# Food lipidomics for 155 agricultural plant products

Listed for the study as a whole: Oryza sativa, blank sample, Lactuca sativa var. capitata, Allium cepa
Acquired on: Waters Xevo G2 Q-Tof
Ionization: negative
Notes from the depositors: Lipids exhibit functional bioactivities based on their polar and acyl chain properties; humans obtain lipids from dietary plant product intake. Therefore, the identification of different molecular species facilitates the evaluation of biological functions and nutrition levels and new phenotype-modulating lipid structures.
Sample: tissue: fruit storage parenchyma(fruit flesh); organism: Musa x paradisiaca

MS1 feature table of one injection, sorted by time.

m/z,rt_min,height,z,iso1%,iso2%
142.881,14.08,2.9e2,-,-,-
210.951,14.09,6.3e2,-,-,-
195.811,14.09,4.7e2,-,-,-
206.976,14.09,3.5e2,-,-,-
214.875,14.09,2.7e2,-,-,-
182.840,14.09,2.2e2,-,-,-
136.051,14.09,2.1e2,-,-,-
216.882,14.09,3.3e2,-,-,-
184.952,14.09,3.0e2,-,-,-
180.926,14.10,3.9e2,-,-,-
276.743,14.10,4.7e2,-,-,-
143.866,14.10,3.0e2,-,-,-
164.836,14.10,2.4e2,-,-,-
295.046,14.11,3.0e2,-,-,-
107.026,14.11,2.2e2,-,-,-
261.892,14.11,2.0e2,-,-,-
141.866,14.12,6.0e2,-,-,-
199.808,14.12,4.5e2,-,-,-
189.862,14.13,5.8e2,-,-,-
214.880,14.13,3.8e2,-,-,-
206.972,14.13,2.8e2,-,-,-
148.053,14.13,2.1e2,-,-,-
322.716,14.13,4.0e2,-,-,-
221.839,14.13,3.7e2,-,-,-
257.820,14.13,2.6e2,-,-,-
137.009,14.14,2.3e2,-,-,-
255.823,14.14,3.4e2,-,-,-
144.879,14.14,6.1e2,-,-,-
164.834,14.14,2.5e2,-,-,-
320.720,14.15,4.7e2,-,-,-
162.840,14.15,4.2e2,-,-,-
195.813,14.15,4.1e2,-,-,-
132.868,14.16,5.8e2,-,-,-
123.055,14.16,4.2e2,-,-,-
142.882,14.16,2.6e2,-,-,-
184.951,14.17,3.3e2,-,-,-
187.860,14.17,7.1e2,-,-,-
195.902,14.17,2.0e2,-,-,-
320.721,14.19,6.4e2,-,-,-
162.837,14.19,3.8e2,-,-,-
136.862,14.19,3.8e2,-,-,-
256.959,14.19,3.5e2,-,-,-
180.924,14.19,6.1e2,-,-,-
210.948,14.19,5.8e2,-,-,-
341.048,14.19,3.8e2,-,-,-
178.977,14.19,3.7e2,-,-,-
182.920,14.20,5.9e2,-,-,-
144.885,14.20,2.2e2,-,-,-
184.946,14.21,4.2e2,-,-,-
219.846,14.22,7.0e2,-,-,-
322.714,14.22,3.8e2,-,-,-
134.867,14.22,6.7e2,-,-,-
142.880,14.22,3.4e2,-,-,-
130.038,14.22,3.0e2,-,-,-
255.823,14.23,4.1e2,-,-,-
168.889,14.23,3.8e2,-,-,-
102.948,14.23,3.0e2,-,-,-
164.835,14.23,2.1e2,-,-,-
221.847,14.24,5.7e2,-,-,-
182.918,14.25,4.5e2,-,-,-
148.048,14.25,2.0e2,-,-,-
178.979,14.25,5.1e2,-,-,-
143.865,14.25,3.6e2,-,-,-
123.060,14.25,2.8e2,-,-,-
324.716,14.25,2.4e2,-,-,-
160.842,14.26,6.8e2,-,-,-
109.040,14.26,6.7e2,-,-,-
195.814,14.26,4.8e2,-,-,-
318.715,14.26,3.9e2,-,-,-
295.044,14.26,2.0e2,-,-,-
257.819,14.26,3.4e2,-,-,-
228.975,14.26,2.0e2,-,-,-
320.718,14.27,4.2e2,-,-,-
255.826,14.27,3.9e2,-,-,-
182.838,14.27,2.8e2,-,-,-
189.853,14.28,4.1e2,-,-,-
187.860,14.28,6.6e2,-,-,-
142.883,14.28,2.1e2,-,-,-
132.867,14.29,6.8e2,-,-,-
257.815,14.29,2.8e2,-,-,-
219.843,14.30,6.9e2,-,-,-
141.869,14.30,5.0e2,-,-,-
143.867,14.30,2.5e2,-,-,-
134.863,14.31,6.5e2,-,-,-
148.052,14.31,4.5e2,-,-,-
243.900,14.31,2.9e2,-,-,-
221.844,14.31,6.3e2,-,-,-
214.880,14.31,5.1e2,-,-,-
136.863,14.31,4.0e2,-,-,-
320.716,14.32,4.7e2,-,-,-
182.922,14.32,4.2e2,-,-,-
191.018,14.32,2.3e2,-,-,-
178.979,14.32,5.8e2,-,-,-
298.999,14.32,3.0e2,-,-,-
197.806,14.32,4.2e2,-,-,-
206.975,14.32,3.6e2,-,-,-
257.819,14.32,3.1e2,-,-,-
341.050,14.33,4.4e2,-,-,-
180.925,14.33,4.2e2,-,-,-
168.889,14.33,5.7e2,-,-,-
223.834,14.33,4.2e2,-,-,-
182.920,14.34,3.8e2,-,-,-
180.922,14.34,3.6e2,-,-,-
122.893,14.34,2.3e2,-,-,-
256.954,14.34,2.1e2,-,-,-
106.040,14.35,4.1e2,-,-,-
322.716,14.35,3.9e2,-,-,-
160.843,14.36,4.4e2,-,-,-
255.818,14.36,2.4e2,-,-,-
195.813,14.36,5.7e2,-,-,-
260.927,14.36,4.2e2,-,-,-
199.805,14.36,4.0e2,-,-,-
187.860,14.37,5.8e2,-,-,-
141.866,14.37,4.1e2,-,-,-
195.810,14.39,5.8e2,-,-,-
187.863,14.39,5.1e2,-,-,-
134.865,14.40,6.3e2,-,-,-
168.888,14.40,5.1e2,-,-,-
102.946,14.40,2.6e2,-,-,-
206.973,14.40,2.0e2,-,-,-
180.926,14.40,4.2e2,-,-,-
164.838,14.40,1.9e2,-,-,-
141.870,14.41,2.7e2,-,-,-
142.881,14.41,2.6e2,-,-,-
221.839,14.41,6.6e2,-,-,-
144.882,14.41,3.2e2,-,-,-
261.898,14.42,3.9e2,-,-,-
255.821,14.42,3.1e2,-,-,-
143.864,14.42,2.6e2,-,-,-
195.906,14.43,3.4e2,-,-,-
257.820,14.43,3.4e2,-,-,-
243.902,14.44,4.3e2,-,-,-
107.025,14.44,2.5e2,-,-,-
144.883,14.45,3.9e2,-,-,-
142.882,14.45,2.7e2,-,-,-
134.868,14.46,4.3e2,-,-,-
164.836,14.47,2.2e2,-,-,-
160.839,14.47,5.1e2,-,-,-
303.941,14.47,2.7e2,-,-,-
318.717,14.48,2.8e2,-,-,-
